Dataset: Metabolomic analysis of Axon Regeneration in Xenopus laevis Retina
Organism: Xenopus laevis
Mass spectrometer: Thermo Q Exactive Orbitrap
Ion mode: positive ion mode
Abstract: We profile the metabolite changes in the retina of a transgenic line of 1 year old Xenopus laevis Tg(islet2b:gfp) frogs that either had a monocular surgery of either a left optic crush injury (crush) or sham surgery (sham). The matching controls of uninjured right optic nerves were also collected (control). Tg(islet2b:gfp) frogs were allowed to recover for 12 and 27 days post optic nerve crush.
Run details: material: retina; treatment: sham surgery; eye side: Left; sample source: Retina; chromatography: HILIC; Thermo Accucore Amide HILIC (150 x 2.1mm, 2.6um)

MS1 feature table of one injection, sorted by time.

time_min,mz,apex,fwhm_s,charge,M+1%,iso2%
1.81,122.096,5.0e5,5,-,-,-
1.81,773.442,4.9e5,5,-,-,-
1.81,155.144,4.9e5,5,-,-,-
1.81,703.377,4.9e5,4,-,-,-
1.81,487.359,4.9e5,4,-,-,-
1.81,172.979,4.9e5,4,-,-,-
1.81,340.356,4.7e5,6,-,-,-
1.81,97.076,4.7e5,5,-,-,-
1.81,453.166,4.6e5,6,-,-,-
1.81,328.320,4.6e5,5,-,-,-
1.81,807.403,4.6e5,8,-,-,-
1.81,477.342,4.6e5,4,-,-,-
1.81,394.322,4.5e5,4,-,-,-
1.81,85.076,4.5e5,5,-,-,-
1.81,313.198,4.4e5,5,-,-,-
1.81,389.250,4.4e5,7,-,-,-
1.81,240.966,4.4e5,6,-,-,-
1.81,454.372,4.4e5,6,-,-,-
1.81,468.388,4.3e5,10,-,-,-
1.81,115.123,4.1e5,5,-,-,-
1.81,569.313,4.1e5,4,-,-,-
1.81,376.356,4.1e5,5,-,-,-
1.81,91.054,4.1e5,6,-,-,-
1.81,830.499,4.0e5,4,-,-,-
1.81,104.105,4.0e5,8,-,-,-
1.81,173.107,4.0e5,7,-,-,-
1.81,462.240,4.0e5,12,-,-,-
1.81,90.977,3.9e5,7,-,-,-
1.81,473.343,3.9e5,4,-,-,-
1.81,303.141,3.9e5,5,-,-,-
1.81,501.218,3.9e5,4,-,-,-
1.81,144.138,3.8e5,5,-,-,-
1.81,438.377,3.8e5,10,-,-,-
1.81,590.424,3.8e5,5,-,-,-
1.81,334.286,3.8e5,9,-,-,-
1.81,165.138,3.8e5,9,-,-,-
1.81,511.084,3.7e5,7,-,-,-
1.81,388.392,3.7e5,9,-,-,-
1.81,429.317,3.6e5,12,-,-,-
1.81,586.450,3.6e5,4,-,-,-
1.81,591.385,3.6e5,5,-,-,-
1.81,202.180,3.6e5,12,-,-,-
1.81,391.192,3.5e5,9,-,-,-
1.81,141.102,3.5e5,15,-,-,-
1.81,399.249,3.5e5,7,-,-,-
1.81,394.351,3.5e5,7,-,-,-
1.81,340.393,3.5e5,4,-,-,-
1.81,634.450,3.4e5,8,-,-,-
1.81,286.273,3.4e5,8,-,-,-
1.81,380.336,3.4e5,7,-,-,-
1.81,174.148,3.4e5,8,-,-,-
1.81,498.398,3.3e5,9,-,-,-
1.81,424.362,3.3e5,10,-,-,-
1.81,129.138,3.3e5,5,-,-,-
1.81,425.286,3.3e5,8,-,-,-
1.81,155.117,3.2e5,6,-,-,-
1.81,212.200,3.2e5,4,-,-,-
1.81,410.346,3.2e5,6,-,-,-
1.81,445.312,3.2e5,8,-,-,-
1.81,140.068,3.2e5,7,-,-,-
1.81,648.378,3.0e5,9,-,-,-
1.81,230.247,3.0e5,9,-,-,-
1.81,479.094,2.9e5,6,-,-,-
1.81,542.424,2.9e5,9,-,-,-
1.81,604.352,2.9e5,10,-,-,-
1.81,688.518,2.9e5,4,-,-,-
1.81,240.268,2.8e5,4,-,-,-
1.81,796.539,2.8e5,10,-,-,-
1.81,97.040,2.8e5,3,-,-,-
1.81,713.442,2.7e5,7,-,-,-
1.81,200.237,2.7e5,5,-,-,-
1.81,516.388,2.7e5,10,-,-,-
1.81,139.050,2.7e5,6,-,-,-
1.81,658.507,2.6e5,12,-,-,-
1.81,659.581,2.6e5,12,-,-,-
1.81,342.211,2.6e5,5,-,-,-
1.81,242.117,2.6e5,8,-,-,-
1.81,644.492,2.6e5,6,-,-,-
1.81,196.144,2.5e5,12,-,-,-
1.81,150.127,2.5e5,13,-,-,-
1.81,82.053,2.4e5,12,-,-,-
1.81,428.336,2.4e5,7,-,-,-
1.81,436.262,2.4e5,3,-,-,-
1.81,504.336,2.4e5,8,-,-,-
1.81,460.310,2.3e5,10,-,-,-
1.81,399.307,2.3e5,6,-,-,-
1.81,209.201,2.3e5,6,-,-,-
1.84,701.422,1.5e5,3,-,-,-
1.84,444.307,1.4e5,15,-,-,-
1.84,286.310,1.3e5,9,-,-,-
1.84,463.301,1.3e5,8,-,-,-
1.84,87.703,1.2e5,8,-,-,-
1.84,386.237,1.2e5,4,-,-,-
1.86,74.097,1.1e6,5,-,-,-
1.90,79.990,6.4e5,4,-,-,-
1.98,263.088,1.2e6,5,1,18,3
1.98,118.086,1.0e6,4,-,-,-
1.98,87.100,8.6e5,3,-,-,-
1.98,180.058,8.5e5,3,-,-,-
1.98,198.097,8.2e5,3,-,-,-
1.98,228.268,8.2e5,3,1,14,-
1.98,273.166,7.8e5,3,-,-,-
1.98,321.130,7.0e5,3,1,16,-
1.98,95.061,7.0e5,4,-,-,-
1.98,100.112,6.7e5,3,-,-,-
1.98,141.138,5.9e5,4,-,-,-
1.98,277.104,5.7e5,3,-,-,-
1.98,212.149,5.3e5,3,-,-,-
1.98,132.102,5.3e5,3,-,-,-
1.98,208.117,5.0e5,3,-,-,-
1.98,81.045,4.9e5,3,-,-,-
1.98,270.278,4.9e5,3,1,14,-
1.98,337.145,4.7e5,3,1,34,-
1.98,69.045,4.7e5,3,-,-,-
1.98,144.982,4.7e5,3,-,-,-
1.98,132.003,4.7e5,5,-,-,-
1.98,118.123,4.6e5,3,-,-,-
1.98,195.122,4.5e5,3,-,-,-
1.98,106.046,4.2e5,3,-,-,-
1.98,301.074,3.9e5,6,-,-,-
1.98,153.138,3.8e5,3,-,-,-
1.98,203.175,3.6e5,3,-,-,-
1.98,313.320,3.6e5,4,1,30,-
1.98,116.107,3.5e5,4,-,-,-
1.98,123.079,3.3e5,4,-,-,-
1.98,119.118,3.2e5,3,-,-,-
1.98,233.078,3.1e5,4,-,-,-
1.98,215.125,3.0e5,3,-,-,-
1.98,123.055,2.8e5,4,-,-,-
1.98,155.144,2.8e5,5,-,-,-
1.98,271.274,2.8e5,3,-,-,-
1.98,130.159,2.7e5,4,-,-,-
1.98,81.988,2.5e5,4,-,-,-
1.98,173.078,2.5e5,6,-,-,-
1.98,121.974,2.4e5,4,-,-,-
1.98,299.305,2.3e5,3,-,-,-
1.98,160.133,2.3e5,5,-,-,-
1.98,146.980,2.2e5,4,-,-,-
1.98,342.101,2.2e5,5,-,-,-
1.98,268.211,2.1e5,5,-,-,-
1.98,158.154,2.1e5,3,-,-,-
1.98,90.977,2.1e5,6,-,-,-
1.98,127.123,2.0e5,3,-,-,-
1.98,94.065,2.0e5,4,-,-,-
1.98,91.054,1.8e5,4,-,-,-
1.98,254.283,1.8e5,4,-,-,-
1.98,313.198,1.8e5,4,-,-,-
1.98,97.076,1.7e5,5,-,-,-
1.98,495.089,1.6e5,5,-,-,-
1.98,101.108,1.6e5,7,-,-,-
1.98,172.169,1.6e5,3,-,-,-
1.98,148.096,1.6e5,4,-,-,-
1.98,251.185,1.6e5,3,-,-,-
1.98,228.101,1.5e5,8,-,-,-
1.98,129.138,1.4e5,4,-,-,-
1.98,439.221,1.4e5,6,-,-,-
1.98,206.102,1.4e5,5,-,-,-
1.98,210.133,1.3e5,3,-,-,-
1.98,144.138,1.3e5,5,-,-,-
1.98,200.200,1.3e5,5,-,-,-
1.98,156.042,1.3e5,5,-,-,-
1.98,400.305,1.2e5,5,-,-,-
1.98,432.237,1.2e5,4,-,-,-
2.00,233.201,1.2e6,4,1,17,-
2.00,256.175,1.0e6,4,1,10,-
2.00,532.383,1.0e6,4,1,32,9
2.00,576.409,1.0e6,4,1,28,-
2.00,610.370,9.7e5,4,1,38,30
2.00,125.107,9.2e5,5,1,8,-
2.00,346.309,9.1e5,4,1,25,-
2.00,620.435,8.9e5,4,-,-,-
2.00,353.144,8.7e5,5,1,34,-
2.00,566.344,8.7e5,4,1,35,29
2.00,349.182,8.4e5,4,1,15,-
2.00,654.396,8.2e5,4,1,46,-
2.00,365.156,8.0e5,3,1,17,-
2.00,488.357,7.9e5,4,1,25,-
2.00,324.150,7.5e5,4,1,30,-
2.00,522.318,7.4e5,4,1,24,28
2.00,393.208,6.9e5,4,1,10,-
2.00,326.377,6.6e5,4,1,28,-
2.00,318.278,6.5e5,4,1,16,-
2.00,597.338,6.1e5,3,1,26,-
2.00,133.076,6.1e5,3,-,-,-
2.00,352.181,6.0e5,4,1,29,-
2.00,87.092,6.0e5,4,-,-,-
2.00,314.304,5.9e5,3,1,21,-
2.00,139.123,5.8e5,5,1,14,-
2.00,587.273,5.8e5,3,1,36,42
2.00,698.422,5.7e5,4,1,38,26
2.00,312.289,5.5e5,3,1,16,-
2.00,631.299,5.5e5,3,1,28,27
2.00,444.330,5.4e5,4,1,23,-
2.00,409.182,5.4e5,4,-,-,-
2.00,493.312,5.4e5,4,1,29,-
2.00,449.286,5.3e5,3,1,18,-
2.00,664.461,5.3e5,4,-,-,-
2.00,641.364,5.2e5,3,1,40,-
2.00,553.312,5.2e5,3,1,58,-
2.00,608.383,5.1e5,4,1,30,-
2.00,348.325,5.1e5,3,1,15,-
2.00,277.113,5.0e5,4,1,18,-
2.00,527.273,4.7e5,4,1,18,32
2.00,708.487,4.7e5,4,-,-,-
2.00,675.325,4.6e5,3,1,34,-
2.00,296.294,4.4e5,3,-,-,-
2.00,437.234,4.3e5,4,1,26,-
2.00,537.338,4.2e5,4,1,25,-
2.00,478.292,4.1e5,4,1,38,24
2.00,453.208,4.1e5,3,-,-,-
2.00,742.448,4.1e5,4,1,34,-
2.00,509.286,3.9e5,4,1,25,-
2.00,111.092,3.8e5,4,-,-,-
2.00,581.364,3.7e5,4,1,28,-
2.00,366.291,3.7e5,4,-,-,-
2.00,483.247,3.7e5,3,-,-,-
2.00,421.316,3.6e5,4,-,-,-
2.00,328.232,3.5e5,5,-,-,-
2.00,499.221,3.5e5,5,-,-,-
2.00,368.424,3.3e5,4,1,22,-
2.00,338.260,3.3e5,4,-,-,-
2.00,497.234,3.3e5,4,1,32,-
2.00,719.351,3.3e5,3,1,37,-
2.00,543.247,3.3e5,3,1,44,-
2.00,71.082,3.3e5,4,-,-,-
2.00,393.285,3.3e5,3,-,-,-
2.00,242.283,3.3e5,4,-,-,-
2.00,374.340,3.1e5,3,-,-,-
2.00,196.205,3.0e5,4,1,19,-
2.00,685.390,2.9e5,3,-,-,-
2.00,285.289,2.9e5,4,-,-,-
2.00,331.208,2.9e5,3,-,-,-
2.00,541.261,2.8e5,4,-,-,-
2.00,571.299,2.7e5,4,1,29,24
2.00,270.315,2.7e5,3,-,-,-
2.00,460.268,2.7e5,4,-,-,-
2.00,121.016,2.7e5,5,-,-,-
2.00,239.148,2.7e5,4,-,-,-
2.00,220.090,2.6e5,4,-,-,-
2.00,285.327,2.6e5,5,-,-,-
2.00,182.190,2.4e5,5,-,-,-
2.00,342.336,2.4e5,4,-,-,-
2.00,434.266,2.4e5,4,-,-,-
2.00,438.377,2.4e5,4,-,-,-
2.00,240.180,2.3e5,5,-,-,-
2.00,481.261,2.3e5,4,-,-,-
2.00,330.314,2.3e5,4,-,-,-
2.00,465.260,2.3e5,4,-,-,-
2.00,302.283,2.2e5,3,-,-,-
2.00,398.240,2.2e5,5,-,-,-
2.00,752.513,2.2e5,5,1,38,-
2.00,195.149,2.2e5,4,-,-,-
2.00,525.287,2.2e5,4,-,-,-
2.00,763.376,2.1e5,4,-,-,-
2.00,526.429,2.1e5,4,1,18,-
2.00,371.091,2.1e5,4,1,26,-
2.00,786.474,2.1e5,4,1,76,-
2.00,387.086,2.0e5,4,-,-,-
2.00,405.260,2.0e5,4,-,-,-
2.00,190.086,1.9e5,3,-,-,-
2.00,565.360,1.9e5,4,-,-,-
2.00,483.164,1.9e5,4,1,41,-
2.00,186.185,1.9e5,6,-,-,-
2.00,308.242,1.9e5,4,-,-,-
2.00,449.347,1.8e5,4,-,-,-
2.00,729.416,1.8e5,5,-,-,-
2.00,585.286,1.8e5,4,-,-,-
2.00,258.278,1.8e5,4,-,-,-
2.00,615.325,1.8e5,5,1,58,-
2.00,570.456,1.7e5,4,-,-,-
2.00,228.232,1.7e5,3,-,-,-
2.00,272.294,1.7e5,3,-,-,-
2.00,180.088,1.7e5,5,-,-,-
2.00,312.361,1.6e5,3,-,-,-
2.00,472.362,1.6e5,4,-,-,-
2.00,703.377,1.6e5,4,-,-,-
2.00,114.128,1.6e5,4,-,-,-
2.00,659.351,1.6e5,4,-,-,-
2.00,629.312,1.6e5,4,-,-,-
2.00,625.390,1.6e5,5,-,-,-
2.00,429.371,1.6e5,4,-,-,-
2.00,453.166,1.6e5,5,-,-,-
2.00,468.388,1.5e5,4,-,-,-
2.00,372.258,1.5e5,5,-,-,-
2.00,330.226,1.5e5,5,-,-,-
2.00,443.333,1.4e5,4,-,-,-
2.00,327.133,1.4e5,4,-,-,-
2.00,277.077,1.4e5,6,-,-,-
2.00,556.440,1.4e5,4,-,-,-
2.00,389.250,1.4e5,5,-,-,-
2.00,155.117,1.4e5,3,-,-,-
2.00,326.253,1.4e5,4,-,-,-
2.00,830.500,1.4e5,4,1,59,-
2.00,334.286,1.4e5,4,-,-,-
2.00,669.416,1.4e5,4,-,-,-
2.00,430.242,1.3e5,4,-,-,-
2.00,425.286,1.3e5,7,-,-,-
2.00,604.352,1.3e5,4,-,-,-
2.00,485.244,1.3e5,4,-,-,-
2.00,482.403,1.3e5,4,-,-,-
2.00,405.052,1.2e5,4,-,-,-
2.00,340.257,1.2e5,4,-,-,-
2.02,652.409,2.3e5,5,1,33,-
2.23,345.230,1.7e5,12,-,-,-
2.28,88.112,1.1e6,5,1,6,-
2.28,132.102,2.8e5,5,-,-,-
2.28,95.061,2.3e5,5,-,-,-
2.28,133.076,2.3e5,6,-,-,-
2.28,69.045,2.0e5,6,-,-,-
2.28,371.091,1.6e5,6,-,-,-
2.28,301.074,1.3e5,5,-,-,-
2.28,190.086,1.3e5,6,-,-,-
2.30,167.154,1.4e6,3,1,10,-
2.30,305.156,1.1e6,7,1,7,-
2.30,79.990,1.1e6,4,-,-,-
2.30,217.104,1.1e6,3,1,5,-
2.30,282.315,1.1e6,4,1,17,8
2.30,318.291,1.1e6,4,1,20,26
2.30,261.130,1.0e6,4,1,12,-
2.30,300.201,8.7e5,7,1,18,-
2.30,326.377,8.4e5,4,1,14,-
2.30,353.144,7.7e5,7,-,-,-
2.30,532.382,7.7e5,7,-,-,-
2.30,205.079,7.4e5,6,1,12,8
2.30,346.309,7.2e5,4,1,31,-
2.30,233.200,7.0e5,7,1,25,-
2.30,263.088,7.0e5,7,1,19,-
2.30,118.086,6.8e5,4,-,-,-
2.30,273.166,6.4e5,4,1,15,-
2.30,256.175,6.3e5,7,1,12,-
2.30,125.107,6.2e5,4,-,-,-
2.30,352.181,6.2e5,4,1,17,-
2.30,349.182,5.6e5,7,-,-,-
2.30,324.150,5.5e5,4,-,-,-
2.30,318.278,5.0e5,4,1,23,-
2.30,359.221,5.0e5,3,-,-,-
2.30,365.156,4.8e5,3,1,10,-
2.30,488.356,4.8e5,7,1,26,-
2.30,296.294,4.7e5,3,-,-,-
2.30,228.268,4.5e5,6,1,14,-
2.30,553.312,4.5e5,3,1,24,-
2.30,493.312,4.1e5,4,1,16,-
2.30,270.278,4.1e5,4,1,10,-
2.30,100.112,3.9e5,7,-,-,-
2.30,409.182,3.9e5,3,-,-,-
2.30,321.130,3.8e5,3,1,16,-
2.30,139.123,3.7e5,7,1,13,-
2.30,195.122,3.7e5,4,-,-,-
2.30,180.058,3.7e5,3,-,-,-
2.30,198.097,3.7e5,3,-,-,-
2.30,527.273,3.6e5,4,-,-,-
2.30,215.125,3.6e5,4,-,-,-
2.30,641.364,3.6e5,4,1,44,-
2.30,314.304,3.5e5,4,-,-,-
2.30,393.208,3.4e5,7,-,-,-
2.30,212.149,3.3e5,4,-,-,-
2.30,597.338,3.2e5,3,1,23,-
2.30,348.325,3.2e5,4,1,25,-
2.30,437.234,3.2e5,7,1,20,-
2.30,141.138,3.2e5,7,-,-,-
2.30,87.092,3.2e5,4,-,-,-
2.30,277.113,3.1e5,7,1,19,-
2.30,153.138,3.1e5,4,-,-,-
2.30,328.232,3.1e5,4,1,19,-
2.30,366.291,3.0e5,4,1,27,-
2.30,449.286,2.9e5,4,1,37,-
2.30,631.299,2.9e5,3,1,41,45
2.30,208.117,2.8e5,4,-,-,-
2.30,444.330,2.8e5,4,-,-,-
2.30,132.003,2.8e5,4,-,-,-
2.30,587.273,2.8e5,4,1,35,49
2.30,621.438,2.7e5,7,-,-,-
2.30,312.289,2.7e5,4,1,16,-
2.30,719.351,2.7e5,3,-,-,-
2.30,675.325,2.7e5,4,1,23,27
2.30,453.208,2.7e5,4,1,25,-
2.30,497.234,2.7e5,3,-,-,-
2.30,509.286,2.6e5,3,-,-,-
2.30,331.208,2.6e5,4,-,-,-
2.30,144.982,2.5e5,3,-,-,-
2.30,389.256,2.5e5,7,-,-,-
2.30,685.390,2.4e5,4,1,35,-
2.30,123.079,2.4e5,4,-,-,-
2.30,71.082,2.3e5,4,-,-,-
2.30,325.153,2.3e5,4,-,-,-
2.30,233.078,2.3e5,4,-,-,-
2.30,242.283,2.3e5,7,-,-,-
2.30,111.092,2.3e5,7,-,-,-
2.30,203.175,2.3e5,3,-,-,-
2.30,571.299,2.2e5,4,1,18,-
2.30,313.320,2.2e5,7,-,-,-
2.30,567.347,2.2e5,7,-,-,-
2.30,483.247,2.1e5,4,1,34,-
2.30,543.246,2.1e5,4,1,13,40
2.30,388.392,2.1e5,4,1,16,-
2.30,277.104,2.1e5,7,-,-,-
2.30,240.180,2.1e5,4,-,-,-
2.30,499.220,2.1e5,6,-,-,-
2.30,478.291,2.1e5,7,-,-,-
2.30,393.284,2.0e5,4,-,-,-
